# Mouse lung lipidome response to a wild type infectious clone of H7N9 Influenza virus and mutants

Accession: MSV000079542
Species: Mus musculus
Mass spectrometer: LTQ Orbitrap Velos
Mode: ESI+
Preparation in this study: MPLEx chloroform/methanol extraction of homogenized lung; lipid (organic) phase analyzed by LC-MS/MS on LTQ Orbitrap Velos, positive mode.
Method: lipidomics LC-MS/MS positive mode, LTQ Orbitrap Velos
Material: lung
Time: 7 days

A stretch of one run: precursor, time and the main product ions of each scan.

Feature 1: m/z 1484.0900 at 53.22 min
567.594:49 706.453:111 734.758:566 735.765:354 736.872:189 739.722:52 747.021:85 748.701:104 749.776:480 750.640:999 751.308:120 776.866:116 858.656:87 900.668:39 920.779:113 932.537:66 1465.899:70

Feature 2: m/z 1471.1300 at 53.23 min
734.633:380 735.631:999 736.636:976 737.635:423 748.689:56 749.609:168 750.677:133 751.613:43 918.761:44 919.730:51 920.696:37 1412.153:85

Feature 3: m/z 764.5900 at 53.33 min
124.999:37 184.072:999 185.076:390 186.077:417 187.080:97

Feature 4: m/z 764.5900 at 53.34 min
184.005:999 184.995:422 185.999:455 186.996:130 623.610:48 705.548:49 721.644:42

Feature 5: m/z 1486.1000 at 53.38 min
495.405:154 641.733:41 710.838:160 726.739:576 734.976:837 735.852:646 736.595:792 750.671:999 751.646:254 758.027:60 764.552:116 781.929:188 794.908:281 883.590:101 908.784:237 919.097:277 919.771:153 991.189:71 1232.282:237 1234.165:150 1427.432:216

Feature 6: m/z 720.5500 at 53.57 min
170.023:40 184.043:368 551.587:999 578.602:35 579.623:287

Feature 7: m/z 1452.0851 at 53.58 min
692.737:500 718.641:999 720.758:38 732.662:172 734.715:740 735.778:125 748.703:160 760.740:376 901.893:86 917.853:75 943.584:41 1393.343:93

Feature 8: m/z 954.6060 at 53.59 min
264.154:154 283.254:188 313.314:190 339.217:95 341.358:150 371.071:94 550.454:244 554.475:177 612.799:449 672.720:129 715.552:324 744.589:433 745.618:208 760.669:266 769.953:181 771.984:99 774.816:167 797.479:127 801.575:180 826.762:140 838.990:183 843.548:158 852.746:98 895.781:258 898.392:93 918.732:581 926.749:136 936.793:999

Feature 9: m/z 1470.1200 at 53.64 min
734.655:586 735.655:999 736.654:550 748.665:100 749.676:152 750.676:95 917.785:35 918.796:54 919.823:43 1411.213:50

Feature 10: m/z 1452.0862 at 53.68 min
692.653:35 693.592:126 694.621:69 718.646:73 719.720:180 720.606:985 721.485:84 734.589:999 735.650:160 736.755:51 748.697:162 749.674:44 760.664:37 761.633:33 903.807:66 917.792:45 1395.043:72

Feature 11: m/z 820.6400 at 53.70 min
184.021:999 184.866:33 651.639:543 677.761:45 678.654:111 679.658:788 749.750:42 761.618:79 762.676:180 802.776:79

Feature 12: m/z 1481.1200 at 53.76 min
719.860:184 720.722:812 721.653:883 734.611:561 735.673:307 736.679:121 737.622:76 744.812:175 745.667:268 746.679:566 747.713:523 748.903:67 760.740:666 761.676:999 762.604:147 774.829:104 775.917:61 846.868:34 918.953:47 930.923:56 943.541:85 1114.401:35 1231.148:34 1421.104:32 1422.223:176

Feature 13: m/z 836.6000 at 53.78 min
184.003:999 184.971:104 651.584:230

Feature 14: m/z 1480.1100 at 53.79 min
718.541:76 719.866:350 720.733:999 734.733:617 735.720:137 736.630:78 744.649:265 745.730:578 746.600:602 747.727:38 749.135:72 750.613:56 759.667:55 760.714:829 761.644:100 762.719:90 774.462:122 805.783:85 903.822:35 918.950:100 929.808:46 1114.094:40 1171.932:44 1421.334:194 1422.145:36

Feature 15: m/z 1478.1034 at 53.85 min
718.667:999 732.762:151 734.700:433 735.664:49 743.573:35 744.759:929 748.674:104 758.786:31 760.848:359 761.580:36 771.759:50 774.807:117 868.607:77 918.700:36 927.771:62 928.655:46 943.651:62 1419.445:98

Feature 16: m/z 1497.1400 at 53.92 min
734.668:440 735.632:878 736.630:866 737.637:357 748.766:32 749.716:172 750.684:161 751.653:58 760.646:462 761.650:871 762.674:999 763.639:444 774.631:36 775.662:141 776.736:121 777.739:40 918.686:41 919.794:50 945.797:64 946.713:43 1438.333:87

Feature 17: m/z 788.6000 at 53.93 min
183.990:999 185.001:229 186.038:84 385.332:52 404.284:223 603.592:122 770.652:38

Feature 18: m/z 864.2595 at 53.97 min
184.035:541 184.979:99 266.995:84 281.101:178 341.113:93 355.103:999 371.150:203 429.218:240 445.143:288 503.145:372 519.155:87 577.160:191 593.326:61 678.765:34 762.848:38 782.672:545 799.191:50 804.730:40 813.335:32 814.569:131 815.286:749 829.280:325 845.888:42 846.694:31

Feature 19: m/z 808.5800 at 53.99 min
184.005:593 185.017:35 623.549:73 625.597:163 667.601:63 748.616:94 749.585:999 790.632:68

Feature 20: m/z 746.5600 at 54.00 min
184.008:999 184.995:72 577.570:352 605.597:256 622.593:32 687.573:34 703.510:310

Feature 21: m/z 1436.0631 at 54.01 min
308.095:182 577.642:222 660.436:38 669.013:63 676.549:213 677.612:68 690.729:32 702.760:74 718.725:136 731.873:35 744.807:36 748.521:31 760.644:115 774.812:42 778.849:44 838.694:49 858.638:619 859.687:400 884.729:490 885.663:999 887.579:32 917.732:45 1317.801:44 1370.389:31 1376.914:58 1404.274:40

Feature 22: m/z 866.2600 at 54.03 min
267.056:41 281.080:84 282.060:35 283.068:30 340.978:40 343.082:61 355.094:431 356.092:272 357.076:358 371.144:102 372.155:73 373.076:78 429.152:56 430.198:51 431.117:129 445.143:88 446.312:36 447.179:78 503.162:95 504.476:63 505.212:107 577.264:34 578.326:102 579.096:73 681.738:61 817.120:999 831.298:189

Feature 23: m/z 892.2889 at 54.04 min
267.033:63 281.026:167 341.013:122 355.084:999 355.931:40 371.143:198 429.142:265 445.138:228 503.166:225 519.175:67 577.136:111 707.705:37 815.185:455 829.318:203

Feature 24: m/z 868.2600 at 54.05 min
281.154:105 283.073:104 343.149:114 355.101:295 356.083:197 357.106:591 358.122:199 359.160:152 372.232:87 373.183:102 429.215:82 430.233:66 431.211:173 432.180:73 433.253:83 447.180:143 448.211:105 505.230:147 506.205:101 507.107:143 579.207:67 581.167:88 683.790:223 803.282:85 818.586:299 819.308:999 832.730:65 833.365:320

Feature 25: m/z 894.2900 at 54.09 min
281.090:176 341.070:125 342.024:98 355.200:999 356.172:592 357.146:555 371.186:229 373.099:143 429.261:112 430.070:100 431.150:243 445.178:199 445.960:266 447.221:103 503.188:173 504.193:121 505.170:209 505.841:100 577.548:140 578.426:105 579.246:202 595.159:98 709.851:124 801.137:111 816.171:108 817.284:672 831.142:358 834.654:133

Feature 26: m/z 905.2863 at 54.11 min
277.084:208 285.175:280 308.180:204 318.965:193 353.222:357 504.422:228 606.536:230 624.020:330 634.514:213 649.292:255 676.552:330 719.770:488 720.902:337 733.094:203 759.548:220 760.636:999 783.788:220 784.578:321 785.536:359 807.572:214 828.529:383 833.702:225 845.646:505 860.274:726 868.824:468 886.708:533 887.766:771 888.635:299

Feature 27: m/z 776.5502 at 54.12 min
183.995:262 361.279:78 364.274:306 387.300:383 388.265:118 389.364:44 390.273:999 391.216:68 392.283:33 413.321:157 416.300:430 635.614:150 716.570:102 717.566:55 758.593:428

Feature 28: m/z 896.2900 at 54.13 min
267.086:104 281.109:138 282.072:90 342.974:101 355.112:394 356.076:394 357.071:999 358.068:316 359.110:235 373.060:125 374.100:122 430.135:107 431.108:259 432.092:122 447.253:150 448.140:127 505.230:174 506.211:125 507.186:92 579.066:109 710.692:97 711.747:183 817.956:108 819.068:976 824.744:141 833.258:349 836.832:92 878.601:263

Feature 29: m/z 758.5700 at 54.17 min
184.034:999 184.950:58 574.575:62 575.708:34 577.542:80 698.581:370 699.562:243 740.753:43

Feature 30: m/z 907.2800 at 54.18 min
221.105:103 355.225:113 356.192:239 370.002:112 405.076:99 429.297:311 430.127:198 504.489:185 505.820:109 650.710:120 651.478:259 708.561:103 731.705:97 733.785:110 736.624:102 750.715:120 776.800:126 787.828:120 805.812:115 825.650:110 826.700:137 844.519:165 846.800:119 862.599:135 868.822:116 872.142:212 888.973:189 889.924:999

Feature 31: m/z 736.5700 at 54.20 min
184.072:999 185.076:259 186.076:103

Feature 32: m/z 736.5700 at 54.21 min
184.000:999 184.979:339 185.985:122

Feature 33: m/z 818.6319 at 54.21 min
183.999:97 633.710:125 677.644:647 760.662:999 800.827:44

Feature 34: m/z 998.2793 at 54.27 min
266.980:45 280.974:160 341.034:46 355.046:347 371.101:252 429.065:454 445.199:116 502.356:38 503.148:333 519.159:38 963.151:999 963.835:38

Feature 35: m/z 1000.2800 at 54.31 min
267.081:87 281.053:125 282.028:62 325.006:50 341.137:37 342.036:36 343.038:60 355.181:131 356.174:109 357.179:174 359.074:44 371.329:51 373.127:53 429.308:472 430.159:89 431.217:212 445.279:57 447.210:95 503.226:120 504.115:94 505.179:273 520.423:139 595.362:52 653.225:49 727.140:38 817.722:86 964.127:298 965.332:999

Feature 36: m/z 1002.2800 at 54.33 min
251.064:37 251.933:40 281.141:73 282.010:163 344.035:34 355.202:82 356.127:43 357.077:84 373.242:52 429.381:110 430.369:195 431.137:186 432.089:66 446.236:30 447.105:48 479.146:39 505.279:107 506.303:63 507.239:139 720.516:30 729.192:50 760.720:57 818.807:47 925.632:34 943.011:35 965.253:30 966.415:171 967.319:999

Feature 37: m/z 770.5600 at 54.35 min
184.020:205 627.624:86 628.638:162 629.589:999 630.469:50

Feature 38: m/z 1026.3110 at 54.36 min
221.140:55 266.974:130 281.110:404 325.028:33 341.124:227 355.097:438 371.098:317 415.113:45 429.134:979 445.140:370 503.100:999 947.162:63 963.105:528

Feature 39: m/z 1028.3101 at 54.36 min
222.975:100 251.077:96 281.128:568 282.002:230 283.069:225 325.107:234 341.104:461 342.122:113 355.110:440 356.115:439 357.109:224 371.308:310 372.281:142 373.269:149 429.186:999 430.396:359 431.213:741 445.257:249 446.308:123 447.124:251 503.292:554 504.234:440 505.221:550 519.289:146 956.023:117 965.344:798 992.639:90 997.796:83

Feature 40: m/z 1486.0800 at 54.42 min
577.497:485 599.599:31 627.589:999 676.612:91 707.905:64 718.779:276 735.757:77 736.705:128 749.809:50 751.738:271 767.969:338 768.689:652 770.840:95 859.728:214 901.127:120 934.860:181 935.554:127

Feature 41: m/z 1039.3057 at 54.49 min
339.204:61 344.994:61 386.338:105 401.040:51 414.185:222 431.351:118 436.130:51 481.530:190 524.601:211 608.186:133 618.954:215 696.765:53 768.876:133 795.863:102 810.619:78 823.016:123 840.057:147 857.762:131 975.478:79 980.935:143 995.935:86 1008.778:475 1021.818:999 1023.125:42 1033.236:135

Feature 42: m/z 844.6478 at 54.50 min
184.006:108 659.669:635 703.640:999 784.734:37 785.689:47 786.841:112 826.614:163

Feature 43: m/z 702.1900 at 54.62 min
207.047:75 237.057:999 238.038:351 239.045:472 311.116:145 312.141:59 313.119:105 355.112:43 357.158:48 364.255:59 365.296:51 385.209:42 387.144:75 431.126:40 561.620:59 684.954:54

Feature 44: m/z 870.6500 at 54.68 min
183.994:226 551.551:35 556.622:45 558.335:36 565.637:44 572.523:45 577.486:39 586.360:69 588.361:88 614.466:41 627.732:83 683.838:147 684.771:170 685.705:972 687.650:43 729.747:999 768.727:36 772.669:72 782.612:36 783.697:47 810.724:205 811.641:514 812.697:450 825.476:53 841.818:43 852.162:75 852.808:263 853.701:63

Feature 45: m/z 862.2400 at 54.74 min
184.024:999 355.115:59 371.103:79 429.094:75 445.146:115 677.735:63 775.656:34 801.717:39 802.670:102 844.754:58

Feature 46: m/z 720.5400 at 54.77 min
184.028:408 551.585:336 577.613:99 578.646:149 579.597:999

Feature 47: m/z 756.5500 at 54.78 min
573.593:145 615.651:30 696.858:120 697.591:999 698.324:41

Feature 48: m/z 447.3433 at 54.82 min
85.111:173 99.097:163 141.083:699 148.942:50 289.086:999 307.157:334 431.067:43

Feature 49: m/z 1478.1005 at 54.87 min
667.480:41 692.782:44 718.731:498 733.667:36 734.793:442 735.877:78 744.104:80 744.790:999 745.674:42 746.749:36 747.623:33 748.787:138 758.790:197 760.744:214 761.693:43 774.732:165 786.804:79 802.669:43 803.896:58 845.946:36 917.703:46 928.082:68 943.885:70 969.715:36 1414.259:46 1418.098:85 1419.416:80 1460.513:52

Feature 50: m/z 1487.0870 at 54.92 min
571.541:144 603.636:999 628.789:171 629.625:118 678.693:179 695.615:284 697.524:179 706.688:196 710.650:122 718.719:111 719.609:105 728.558:204 738.753:264 744.695:676 745.666:191 750.729:283 752.848:112 754.707:299 756.734:484 769.679:194 770.911:227 782.656:350 786.765:167 810.849:300 885.956:145 910.719:255 911.683:118 1116.863:129

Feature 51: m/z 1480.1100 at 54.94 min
718.749:36 719.611:215 720.582:618 732.594:655 734.599:928 735.677:303 736.623:55 744.845:57 745.697:355 746.735:999 748.729:980 749.714:68 755.614:34 760.704:890 761.757:119 762.727:292 774.675:37 786.937:89 858.595:34 915.741:68 917.679:171 918.728:196 919.845:92 929.619:70 1210.260:61 1420.378:40 1421.326:106 1462.140:58
